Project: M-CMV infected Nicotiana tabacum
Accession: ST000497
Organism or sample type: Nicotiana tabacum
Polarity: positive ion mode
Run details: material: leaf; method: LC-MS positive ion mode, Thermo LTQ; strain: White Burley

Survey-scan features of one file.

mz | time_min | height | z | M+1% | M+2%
357.5 | 2.73 | 6.4e4 | 1 | 31 | 15
118.0 | 2.73 | 5.7e4 | - | - | -
295.8 | 2.73 | 4.2e4 | - | - | -
333.2 | 2.73 | 4.0e4 | - | - | -
499.5 | 2.73 | 2.8e4 | - | - | -
498.8 | 2.73 | 2.4e4 | - | - | -
173.1 | 2.73 | 1.8e4 | - | - | -
214.1 | 2.73 | 1.8e4 | - | - | -
465.4 | 2.73 | 1.6e4 | 1 | 35 | -
129.1 | 2.73 | 1.6e4 | - | - | -
762.6 | 2.73 | 1.5e4 | 1 | 29 | -
245.2 | 2.73 | 5.6e4 | - | - | -
210.0 | 2.73 | 4.0e4 | - | - | -
195.1 | 2.73 | 3.7e4 | - | - | -
114.1 | 2.73 | 2.7e4 | - | - | -
291.0 | 2.73 | 2.0e4 | - | - | -
265.2 | 2.73 | 2.0e4 | - | - | -
366.3 | 2.73 | 2.0e4 | - | - | -
713.6 | 2.73 | 1.8e4 | 1 | 51 | -
726.5 | 2.73 | 1.5e4 | - | - | -
155.1 | 2.73 | 1.3e4 | - | - | -
190.1 | 2.74 | 4.7e4 | - | - | -
212.1 | 2.74 | 4.3e4 | - | - | -
716.2 | 2.74 | 2.8e4 | - | - | -
403.3 | 2.74 | 1.6e4 | - | - | -
290.1 | 2.74 | 1.4e4 | - | - | -
133.1 | 2.74 | 1.4e4 | - | - | -
468.2 | 2.75 | 1.3e4 | - | - | -
209.1 | 2.75 | 4.2e4 | - | - | -
298.1 | 2.76 | 3.1e4 | 1 | 29 | -
326.1 | 2.77 | 6.9e4 | 1 | 33 | -
244.1 | 2.77 | 2.5e4 | - | - | -
423.3 | 2.77 | 2.3e4 | - | - | -
334.6 | 2.77 | 1.6e4 | - | - | -
441.2 | 2.77 | 1.6e4 | - | - | -
368.2 | 2.77 | 1.5e4 | - | - | -
476.9 | 2.77 | 1.5e4 | - | - | -
311.3 | 2.77 | 1.5e4 | - | - | -
156.1 | 2.77 | 1.4e4 | - | - | -
487.3 | 2.77 | 1.4e4 | - | - | -
480.0 | 2.77 | 3.7e4 | - | - | -
583.1 | 2.77 | 3.3e4 | 1 | 32 | -
510.1 | 2.77 | 3.2e4 | - | - | -
259.7 | 2.77 | 3.1e4 | - | - | -
500.4 | 2.77 | 2.7e4 | - | - | -
483.5 | 2.77 | 2.3e4 | - | - | -
481.2 | 2.77 | 2.0e4 | 1 | 46 | -
511.2 | 2.77 | 2.0e4 | 1 | 32 | -
229.9 | 2.77 | 1.9e4 | - | - | -
367.9 | 2.77 | 1.5e4 | - | - | -
488.4 | 2.77 | 1.3e4 | - | - | -
851.8 | 2.78 | 6.9e4 | 1 | 35 | -
853.7 | 2.78 | 5.8e4 | - | - | -
272.7 | 2.78 | 4.4e4 | - | - | -
589.8 | 2.78 | 2.8e4 | 1 | 48 | -
654.0 | 2.78 | 2.5e4 | - | - | -
419.3 | 2.78 | 2.4e4 | - | - | -
653.2 | 2.78 | 2.3e4 | - | - | -
386.3 | 2.78 | 2.2e4 | - | - | -
333.8 | 2.78 | 2.1e4 | - | - | -
285.2 | 2.78 | 1.9e4 | - | - | -
350.4 | 2.78 | 1.9e4 | - | - | -
228.3 | 2.78 | 1.8e4 | - | - | -
324.5 | 2.78 | 1.5e4 | - | - | -
381.2 | 2.78 | 1.4e4 | - | - | -
822.8 | 2.78 | 1.4e4 | - | - | -
502.4 | 2.78 | 1.3e4 | - | - | -
224.1 | 2.79 | 7.2e4 | - | - | -
82.4 | 2.79 | 4.9e4 | - | - | -
233.2 | 2.79 | 4.7e4 | - | - | -
350.9 | 2.79 | 4.6e4 | - | - | -
377.4 | 2.79 | 4.3e4 | 1 | 26 | -
378.5 | 2.79 | 2.6e4 | - | - | -
585.1 | 2.79 | 2.4e4 | 1 | 34 | -
363.7 | 2.79 | 2.1e4 | - | - | -
465.3 | 2.79 | 1.9e4 | - | - | -
507.2 | 2.79 | 1.9e4 | - | - | -
490.0 | 2.79 | 1.8e4 | - | - | -
617.8 | 2.79 | 1.6e4 | - | - | -
651.1 | 2.79 | 1.6e4 | - | - | -
362.0 | 2.79 | 1.6e4 | - | - | -
341.4 | 2.79 | 1.5e4 | - | - | -
387.2 | 2.79 | 1.5e4 | - | - | -
414.1 | 2.79 | 1.4e4 | - | - | -
641.8 | 2.79 | 1.3e4 | - | - | -
359.0 | 2.79 | 1.3e4 | - | - | -
231.1 | 2.79 | 6.3e4 | - | - | -
303.5 | 2.79 | 3.1e4 | - | - | -
420.8 | 2.79 | 2.5e4 | - | - | -
675.5 | 2.79 | 2.0e4 | - | - | -
484.4 | 2.79 | 1.9e4 | - | - | -
588.1 | 2.79 | 1.7e4 | - | - | -
362.4 | 2.79 | 1.5e4 | - | - | -
578.6 | 2.79 | 1.5e4 | - | - | -
486.2 | 2.79 | 1.4e4 | - | - | -
207.4 | 2.79 | 1.3e4 | - | - | -
287.2 | 2.80 | 5.4e4 | - | - | -
282.1 | 2.80 | 3.9e4 | - | - | -
464.0 | 2.80 | 3.7e4 | - | - | -
340.4 | 2.80 | 3.7e4 | - | - | -
194.1 | 2.80 | 3.6e4 | - | - | -
498.1 | 2.80 | 2.4e4 | - | - | -
384.2 | 2.80 | 1.6e4 | - | - | -
657.0 | 2.80 | 1.4e4 | - | - | -
343.6 | 2.80 | 1.3e4 | - | - | -
339.3 | 2.81 | 3.1e4 | - | - | -
283.2 | 2.81 | 2.5e4 | - | - | -
437.5 | 2.81 | 2.4e4 | - | - | -
374.4 | 2.81 | 2.0e4 | - | - | -
281.2 | 2.81 | 1.9e4 | - | - | -
379.3 | 2.81 | 1.6e4 | - | - | -
290.9 | 2.81 | 3.2e4 | - | - | -
353.1 | 2.81 | 2.3e4 | - | - | -
321.0 | 2.81 | 2.1e4 | - | - | -
358.2 | 2.81 | 2.1e4 | - | - | -
373.8 | 2.81 | 2.0e4 | - | - | -
352.2 | 2.81 | 1.6e4 | - | - | -
195.2 | 2.82 | 5.0e4 | - | - | -
411.4 | 2.82 | 3.7e4 | 1 | 31 | -
427.6 | 2.82 | 3.1e4 | - | - | -
405.4 | 2.82 | 1.7e4 | - | - | -
410.4 | 2.82 | 1.4e4 | - | - | -
184.0 | 2.83 | 4.4e4 | - | - | -
375.2 | 2.83 | 4.4e4 | 1 | 26 | -
347.5 | 2.83 | 2.7e4 | - | - | -
445.5 | 2.83 | 2.0e4 | - | - | -
175.1 | 2.83 | 1.5e4 | - | - | -
437.2 | 2.83 | 1.4e4 | - | - | -
317.3 | 2.83 | 5.0e4 | 1 | 36 | 19
174.1 | 2.83 | 4.6e4 | - | - | -
335.3 | 2.83 | 1.6e4 | - | - | -
400.4 | 2.83 | 1.4e4 | - | - | -
309.4 | 2.84 | 3.4e4 | - | - | -
640.7 | 2.84 | 2.2e4 | - | - | -
397.4 | 2.84 | 2.0e4 | - | - | -
271.2 | 2.84 | 1.9e4 | - | - | -
434.0 | 2.84 | 1.8e4 | - | - | -
310.3 | 2.84 | 1.7e4 | - | - | -
617.5 | 2.84 | 1.7e4 | - | - | -
395.2 | 2.84 | 1.4e4 | - | - | -
403.3 | 2.84 | 1.3e4 | - | - | -
236.1 | 2.85 | 2.5e4 | - | - | -
496.4 | 2.85 | 2.1e4 | - | - | -
272.2 | 2.85 | 1.7e4 | - | - | -
213.1 | 2.85 | 1.7e4 | - | - | -
742.7 | 2.85 | 1.5e4 | - | - | -
235.1 | 2.85 | 1.5e4 | - | - | -
497.5 | 2.85 | 1.4e4 | - | - | -
298.2 | 2.85 | 1.4e4 | - | - | -
473.5 | 2.85 | 1.4e4 | - | - | -
277.2 | 2.85 | 1.3e4 | - | - | -
468.6 | 2.85 | 1.3e4 | - | - | -
328.4 | 2.86 | 1.8e4 | - | - | -
379.9 | 2.86 | 1.5e4 | - | - | -
420.3 | 2.86 | 5.1e4 | 1 | 20 | -
341.3 | 2.86 | 3.4e4 | - | - | -
380.2 | 2.86 | 2.2e4 | - | - | -
251.5 | 2.86 | 2.0e4 | - | - | -
742.6 | 2.86 | 1.8e4 | 1 | 38 | 26
425.3 | 2.86 | 1.5e4 | - | - | -
193.1 | 2.86 | 1.4e4 | - | - | -
332.2 | 2.86 | 1.4e4 | - | - | -
339.3 | 2.87 | 4.3e4 | - | - | -
362.3 | 2.87 | 2.1e4 | - | - | -
293.2 | 2.88 | 6.9e4 | 1 | 29 | -
295.3 | 2.88 | 3.2e4 | - | - | -
85.1 | 2.88 | 3.2e4 | - | - | -
152.1 | 2.88 | 3.0e4 | - | - | -
297.1 | 2.88 | 1.6e4 | - | - | -
218.1 | 2.88 | 4.1e4 | - | - | -
316.3 | 2.88 | 2.1e4 | - | - | -
183.1 | 2.89 | 3.5e4 | - | - | -
238.1 | 2.89 | 2.7e4 | - | - | -
286.2 | 2.89 | 2.5e4 | - | - | -
373.2 | 2.89 | 1.7e4 | - | - | -
229.1 | 2.89 | 1.7e4 | - | - | -
368.2 | 2.89 | 1.6e4 | - | - | -
243.1 | 2.89 | 1.6e4 | - | - | -
393.4 | 2.89 | 1.4e4 | - | - | -
261.2 | 2.89 | 1.4e4 | - | - | -
346.2 | 2.89 | 1.3e4 | - | - | -
209.1 | 2.90 | 6.6e4 | - | - | -
227.1 | 2.90 | 2.6e4 | - | - | -
600.6 | 2.90 | 1.8e4 | 1 | 58 | -
394.3 | 2.90 | 1.4e4 | - | - | -
317.2 | 2.90 | 5.1e4 | - | - | -
705.5 | 2.90 | 4.3e4 | 1 | 50 | -
326.2 | 2.90 | 2.7e4 | - | - | -
506.3 | 2.90 | 2.0e4 | 1 | 54 | -
230.1 | 2.90 | 1.8e4 | - | - | -
523.2 | 2.90 | 1.7e4 | 1 | 34 | -
331.4 | 2.90 | 1.6e4 | - | - | -
416.3 | 2.90 | 1.5e4 | - | - | -
166.1 | 2.91 | 5.5e4 | - | - | -
248.2 | 2.91 | 2.1e4 | - | - | -
284.2 | 2.91 | 1.5e4 | - | - | -
440.3 | 2.92 | 4.1e4 | - | - | -
281.2 | 2.92 | 2.4e4 | - | - | -
276.2 | 2.92 | 1.9e4 | - | - | -
226.1 | 2.92 | 1.8e4 | - | - | -
